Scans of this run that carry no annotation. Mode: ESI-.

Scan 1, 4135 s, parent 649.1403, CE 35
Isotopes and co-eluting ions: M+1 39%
251.2782 4
397.2501 8
595.3752 5
603.2560 4
605.2971 100
631.3094 9

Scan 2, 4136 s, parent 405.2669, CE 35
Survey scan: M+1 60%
325.2298 5
341.3408 31
359.1846 100
387.0167 9

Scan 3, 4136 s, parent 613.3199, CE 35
459.3113 9
569.0766 13
595.4252 100

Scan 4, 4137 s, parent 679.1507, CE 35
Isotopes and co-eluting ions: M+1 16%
381.4609 4
460.7844 9
635.2067 100

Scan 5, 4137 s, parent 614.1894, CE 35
567.4137 9
569.3116 11
570.3038 5
595.4296 100
596.3935 20

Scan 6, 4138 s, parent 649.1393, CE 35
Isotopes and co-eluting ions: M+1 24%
397.2072 10
487.4070 6
595.6139 6
604.6550 5
605.3503 100
612.9295 5
631.3446 7

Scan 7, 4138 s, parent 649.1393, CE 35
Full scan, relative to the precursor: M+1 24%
284.7097 5
305.1136 4
341.3027 4
397.2624 13
415.2576 21
416.2181 5
446.3000 8
504.9778 12
562.8436 7
565.9278 4
575.4332 6
577.0531 5
596.5242 16
604.3083 28
605.5607 17
606.2254 100
612.6090 6
614.1091 6
620.7188 7
631.3362 13
632.2320 10

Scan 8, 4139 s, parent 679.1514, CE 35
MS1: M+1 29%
635.1693 100
647.6927 4

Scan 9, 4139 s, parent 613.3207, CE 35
243.0608 4
449.3749 6
476.2909 4
551.2302 4
569.1364 9
581.2003 5
595.4374 100

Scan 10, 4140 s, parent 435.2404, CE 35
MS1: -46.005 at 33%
153.1637 13
197.0456 14
263.2254 22
270.2606 16
277.0148 18
288.9157 23
335.3471 66
349.3644 10
351.0636 12
353.3743 74
371.0965 61
387.1775 26
389.0347 100
389.6661 21
390.4265 29
391.2228 42
392.4143 14
399.7512 20
400.4564 36
403.1707 31
407.4889 14
420.2135 18

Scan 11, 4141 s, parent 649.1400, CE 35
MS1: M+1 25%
397.2721 10
605.3023 100
613.2401 5
631.1263 8

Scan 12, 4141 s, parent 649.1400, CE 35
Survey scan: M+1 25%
320.2846 6
397.3549 8
398.4211 8
529.1332 6
551.5485 7
595.4659 34
603.7694 16
604.7053 23
606.2514 100
608.3522 5
613.1073 5
613.8640 8
622.5200 9
631.2916 9

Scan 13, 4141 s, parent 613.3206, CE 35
211.2004 7
242.9457 4
449.2766 4
569.4423 7
595.3575 100

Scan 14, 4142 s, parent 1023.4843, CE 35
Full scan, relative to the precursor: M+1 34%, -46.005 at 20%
378.9012 17
545.4309 15
575.3055 13
630.8389 15
725.6499 19
784.0905 18
853.3927 65
859.3330 20
894.8910 43
915.2798 44
951.6289 44
969.3440 24
970.9365 55
973.3884 100
996.2476 52

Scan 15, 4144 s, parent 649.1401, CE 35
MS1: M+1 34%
305.2488 7
307.2084 21
367.3915 7
397.2031 17
398.1989 6
430.4672 6
441.2401 5
452.4048 11
467.7328 11
537.4167 14
545.6296 11
547.7726 20
564.0577 10
595.3226 28
604.3039 29
605.6701 56
606.4504 100
613.5942 10
619.5292 14
621.4451 16
631.3223 35
631.9872 16

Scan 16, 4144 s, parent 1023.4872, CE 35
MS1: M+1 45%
409.0705 14
725.4033 18
773.3599 41
789.5642 76
847.2581 19
890.8949 73
894.2939 28
947.5023 35
949.8881 75
961.6371 60
977.0376 100
991.1335 40
1005.7722 29

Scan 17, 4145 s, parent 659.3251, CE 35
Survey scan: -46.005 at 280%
269.2743 35
287.3579 13
385.1713 15
398.0911 12
495.5178 14
515.1463 50
536.4535 13
539.7800 16
559.5691 29
571.1064 20
574.3553 12
583.1454 33
597.3795 28
609.5710 18
613.0149 36
615.2582 49
615.8675 42
616.5345 36
621.3344 33
627.3254 82
640.2680 28
641.4100 100

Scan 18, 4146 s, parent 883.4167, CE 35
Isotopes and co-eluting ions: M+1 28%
328.3279 25
505.5649 15
581.3109 11
617.7778 19
641.1322 30
655.2646 21
704.6210 59
709.9942 100
731.6481 15
751.1617 39
769.3857 32
806.8813 19
820.5333 14
847.6409 20
851.6911 30
860.8877 42
865.0817 62

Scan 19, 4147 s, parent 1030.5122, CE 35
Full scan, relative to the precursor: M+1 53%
306.1712 100
397.1303 10
606.5403 5
664.6017 16
723.4649 28
746.8376 66
762.2082 10
805.3896 27
806.6737 11
814.5015 13
918.9890 28
945.7010 16
986.4841 26
995.8574 9
1012.2908 6

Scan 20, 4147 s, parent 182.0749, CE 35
88.9506 15
89.9904 13
100.9681 15
101.9988 22
113.9708 4
118.9659 12
119.9608 19
131.1116 6
131.9842 12
143.9595 8
150.0609 5
161.9141 5
164.0153 100

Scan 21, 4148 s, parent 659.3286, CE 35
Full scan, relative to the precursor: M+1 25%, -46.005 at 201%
219.1830 8
222.9247 20
259.2768 20
314.3187 8
352.3629 6
387.3232 7
399.2819 13
425.1350 6
536.3834 8
543.2450 6
569.1431 13
575.1587 9
582.8824 14
583.6733 23
587.2885 6
609.4047 24
612.5908 8
615.2128 35
627.2981 54
631.5641 7
641.2525 100
642.0152 20

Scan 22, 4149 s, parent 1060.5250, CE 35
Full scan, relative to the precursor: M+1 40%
305.9631 100
597.7424 32
713.9567 14
725.3311 5
753.7859 5
909.8877 22
938.4938 12
962.2825 19
972.4082 15
978.4338 25
980.5602 61
998.6097 42
1000.7673 25
1013.6067 26
1015.2107 13
1024.4973 24
1042.4927 54
1043.2196 41

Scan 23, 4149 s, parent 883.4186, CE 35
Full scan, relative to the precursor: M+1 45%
321.0876 10
579.4622 46
593.3935 16
656.6357 55
669.6163 21
687.6419 16
689.4955 50
721.4696 15
765.0010 17
795.2722 44
796.5507 22
798.7735 13
812.5117 26
823.4758 51
839.0236 30
839.6829 100
840.9949 11
847.6255 77
863.5394 12
864.9835 22

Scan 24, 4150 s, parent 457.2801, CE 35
247.2480 4
277.3338 25
295.3325 100
361.2314 9
367.3230 6
372.9319 7
411.2643 31
413.3633 5
421.3774 6
439.2588 16

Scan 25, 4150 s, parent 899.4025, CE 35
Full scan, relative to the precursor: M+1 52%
587.2483 6
734.3749 11
821.3788 100
865.4498 7

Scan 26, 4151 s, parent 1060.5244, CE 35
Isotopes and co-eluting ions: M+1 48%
306.0277 54
474.3842 11
691.4592 51
725.2622 18
892.4590 25
928.4431 12
956.5144 23
962.4669 13
985.5209 35
998.4261 58
1014.3682 35
1016.5220 28
1024.3799 32
1042.4117 100

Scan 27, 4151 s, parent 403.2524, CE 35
248.9846 5
261.1515 5
331.1235 7
338.7339 5
339.3528 51
357.2337 100
358.9199 7
365.3196 5
367.1783 11
369.3495 9
385.3770 44

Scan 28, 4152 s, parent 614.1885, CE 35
211.1482 6
359.2519 5
401.3283 5
431.2065 5
466.0573 4
568.2420 9
569.1093 6
595.4091 100
596.4312 28

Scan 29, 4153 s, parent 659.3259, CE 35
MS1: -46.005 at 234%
266.9737 20
289.0562 23
306.2519 14
331.3906 24
352.1975 15
387.1187 12
399.0403 20
430.0772 16
465.5538 31
495.2876 14
521.4606 17
539.1269 16
541.1994 15
579.3112 19
591.5892 22
594.6510 21
612.6259 67
613.2856 20
615.4351 13
622.9844 14
627.2789 70
641.1546 100

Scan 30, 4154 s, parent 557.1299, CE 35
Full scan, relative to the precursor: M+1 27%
438.0943 6
511.2095 5
513.1595 100
521.2274 7
539.0195 6

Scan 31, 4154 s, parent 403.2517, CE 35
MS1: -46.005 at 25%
247.0656 7
293.0451 4
317.0632 6
339.2939 65
357.3324 100
367.3091 8
375.2316 6
385.3091 22
386.2632 5

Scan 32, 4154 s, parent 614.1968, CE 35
211.1390 7
295.2637 5
318.1592 5
359.4189 4
447.4066 4
449.3793 11
569.3192 13
595.3814 100
596.3971 32

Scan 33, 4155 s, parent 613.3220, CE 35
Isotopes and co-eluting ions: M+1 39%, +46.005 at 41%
227.0116 4
344.0849 4
431.0806 8
450.3827 11
471.0815 6
483.2482 8
554.2009 10
570.4346 22
571.4462 7
577.8067 5
595.3965 47
596.3886 100

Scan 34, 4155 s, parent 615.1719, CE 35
255.1222 6
265.1951 8
305.1092 9
307.2309 15
325.2263 6
391.4711 5
420.3031 5
425.2153 10
427.2263 36
447.3113 4
451.1391 23
469.2847 57
471.1464 75
509.4226 12
513.2658 12
553.1714 10
553.7733 5
570.3648 7
571.1417 21
596.4075 100
597.3646 28
598.2219 11

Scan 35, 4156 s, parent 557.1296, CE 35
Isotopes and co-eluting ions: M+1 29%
513.2263 100

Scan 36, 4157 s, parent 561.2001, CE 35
190.8273 13
293.3508 13
298.9769 11
337.0806 13
351.4084 34
400.9230 21
405.3103 16
409.2911 17
436.3115 31
443.4484 11
461.3289 27
463.3881 13
465.1293 11
514.6968 34
515.4060 40
517.1580 100
531.9001 16
533.3616 23
543.2047 47
544.4001 12
547.6210 22
553.2713 10

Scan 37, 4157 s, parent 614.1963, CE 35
211.2362 5
359.3268 7
449.4160 4
595.3717 100
596.4392 36

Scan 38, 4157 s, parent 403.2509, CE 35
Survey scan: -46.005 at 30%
306.8541 4
339.2816 62
345.2281 5
357.1975 100
359.1466 8
375.2157 5
385.1657 54

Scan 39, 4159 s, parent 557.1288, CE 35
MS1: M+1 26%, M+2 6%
513.2537 100

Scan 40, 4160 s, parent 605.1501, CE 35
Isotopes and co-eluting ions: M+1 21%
269.1411 100
311.2367 6
473.1883 46
545.3222 33
563.2336 68

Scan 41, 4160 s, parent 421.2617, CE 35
144.8305 5
270.0568 18
277.1262 6
325.3934 13
333.1310 8
335.1115 10
341.4034 12
343.4266 14
355.3322 9
357.4145 100
359.3062 5
363.0809 6
375.0569 89
375.9687 14
377.1981 19
383.0613 4
385.3330 5
403.3436 12
415.3024 5

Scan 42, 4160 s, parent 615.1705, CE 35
307.2445 10
325.0989 10
360.1478 7
402.7979 6
409.2856 5
425.0963 18
427.1311 11
432.2899 6
451.1636 14
454.3942 5
469.2087 58
470.7078 13
471.3165 56
494.3774 6
509.3463 13
513.2036 10
553.1422 17
569.4185 5
570.1664 30
571.3473 8
596.4175 100
597.5141 37

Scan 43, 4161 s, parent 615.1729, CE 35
305.3217 6
307.2792 10
325.2372 6
341.8909 6
349.0716 10
389.1921 9
425.1691 9
427.1963 48
442.8871 6
447.3563 14
451.1145 13
469.2446 100
471.2859 86
509.2133 7
513.0637 27
519.4537 11
553.2574 22
553.9806 8
571.4550 17
579.4536 11
596.4056 80
597.2562 13

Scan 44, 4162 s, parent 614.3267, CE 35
375.2021 5
448.7952 4
470.7256 5
509.1260 7
550.3376 6
567.5355 6
570.4073 14
578.4938 8
595.2202 16
596.3297 100

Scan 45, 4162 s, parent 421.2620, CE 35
153.1790 5
185.1757 6
204.9902 4
269.7991 8
280.1255 6
325.3491 24
329.1537 4
351.3895 5
357.3509 100
375.1535 71
377.7267 7
383.1218 10
385.2433 5
386.0695 7
390.0843 8
399.3590 5
403.3457 26

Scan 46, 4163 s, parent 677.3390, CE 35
334.2505 18
361.3753 13
369.4254 24
398.9847 23
423.0013 10
449.6708 12
457.4679 16
543.2872 9
571.6724 9
581.3476 34
593.1741 17
602.6789 10
617.4125 32
623.2603 52
627.1113 11
631.1205 34
633.4774 30
635.6094 9
641.2237 16
655.0471 24
659.1972 100
660.2839 20

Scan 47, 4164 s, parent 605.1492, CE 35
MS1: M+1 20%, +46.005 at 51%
269.0830 100
311.1989 7
443.1700 8
473.3301 25
545.2731 31
563.2806 72
587.1973 5

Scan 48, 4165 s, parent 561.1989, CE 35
325.1171 63
365.3067 19
367.1270 14
425.2285 12
427.4247 33
443.2958 18
465.3792 20
476.8768 16
482.5617 57
487.5799 14
488.2007 33
498.5092 17
501.1756 18
503.2808 19
515.3912 62
517.1022 100
518.1581 31
525.2480 21
530.3306 36
531.3220 30
542.5711 69
543.3100 46

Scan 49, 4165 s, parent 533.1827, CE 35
189.0891 11
192.9793 48
209.2083 9
246.0128 9
286.9442 16
313.2180 8
327.3073 18
355.2440 64
365.2601 68
377.3936 7
383.0917 8
451.2377 29
460.1561 14
461.4566 30
473.5685 13
487.3577 8
488.8767 95
489.7396 52
497.0346 100
498.3103 21
515.1054 81
516.1514 15

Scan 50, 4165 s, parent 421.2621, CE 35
153.0831 7
213.2194 7
283.6894 6
304.3620 5
313.1098 6
325.3184 26
329.0977 8
333.0238 8
334.9331 4
339.2947 13
341.3904 6
347.2264 8
353.1582 12
357.3474 100
361.0664 6
375.1566 99
377.1448 29
379.2119 9
385.2802 17
386.2848 6
403.3947 24

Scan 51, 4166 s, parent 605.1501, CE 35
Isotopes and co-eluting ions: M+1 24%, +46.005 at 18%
269.1443 100
270.0512 4
311.1933 6
318.9658 4
443.2560 6
455.0723 6
473.3162 44
545.1779 49
563.2083 82

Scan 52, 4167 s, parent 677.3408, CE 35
200.0550 12
261.3265 21
333.3464 18
461.3212 14
469.3124 8
481.4269 9
495.1259 55
541.1830 8
573.4639 9
589.2875 11
590.8474 10
593.0104 29
603.6375 10
605.4400 36
631.2137 63
632.9623 100
641.3763 16
645.2718 12
647.5536 35
648.8900 23
658.9258 47
668.5684 41

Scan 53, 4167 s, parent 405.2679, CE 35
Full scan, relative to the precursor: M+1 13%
341.2530 29
359.2483 100
387.2151 7

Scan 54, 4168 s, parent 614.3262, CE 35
211.0786 10
295.1768 5
570.3468 5
579.4256 6
595.3956 53
596.3795 100

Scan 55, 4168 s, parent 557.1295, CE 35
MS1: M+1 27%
496.3871 4
513.0438 5
514.2556 100
539.2658 5
540.2079 6

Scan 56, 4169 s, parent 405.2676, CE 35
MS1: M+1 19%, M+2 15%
341.3398 27
359.2828 100
387.2998 9
388.2851 6

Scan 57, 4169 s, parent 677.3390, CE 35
205.0620 12
234.7520 7
281.1652 5
305.3080 5
375.7589 6
387.4026 8
449.1304 12
461.7079 6
485.1243 13
487.5256 10
511.3568 13
519.1576 15
541.5012 11
578.4763 15
593.3055 17
605.1906 14
613.1201 10
617.4388 25
631.7520 6
633.2557 100
645.3668 40
659.1266 54

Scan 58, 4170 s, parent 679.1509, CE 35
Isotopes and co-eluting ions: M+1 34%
635.2010 100

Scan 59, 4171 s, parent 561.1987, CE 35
269.0353 21
330.2898 30
357.0823 28
401.0328 29
407.3246 38
411.2787 31
413.4871 27
444.1271 18
465.2047 17
471.4401 62
478.3922 16
485.4282 34
487.2114 31
489.3862 20
493.1243 22
499.5403 26
517.4511 33
525.5132 36
529.1597 39
542.9396 100
543.6898 37
546.3815 21

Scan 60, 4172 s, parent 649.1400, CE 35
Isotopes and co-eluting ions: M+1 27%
405.2092 5
467.8188 7
595.4777 11
602.5189 5
604.0336 4
605.2258 100
612.6789 6
613.4322 7
630.7681 10
631.6299 6

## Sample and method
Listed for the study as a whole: Petroselinum crispum, blank sample
MS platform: LTQ-FT (Thermo Fisher Scientific)
Run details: tissue: shoot; treatment: cultivation shelf grown; organism: Petroselinum crispum; cultivar: Paramount
Title: LC-MS analysis of parsley
Accession: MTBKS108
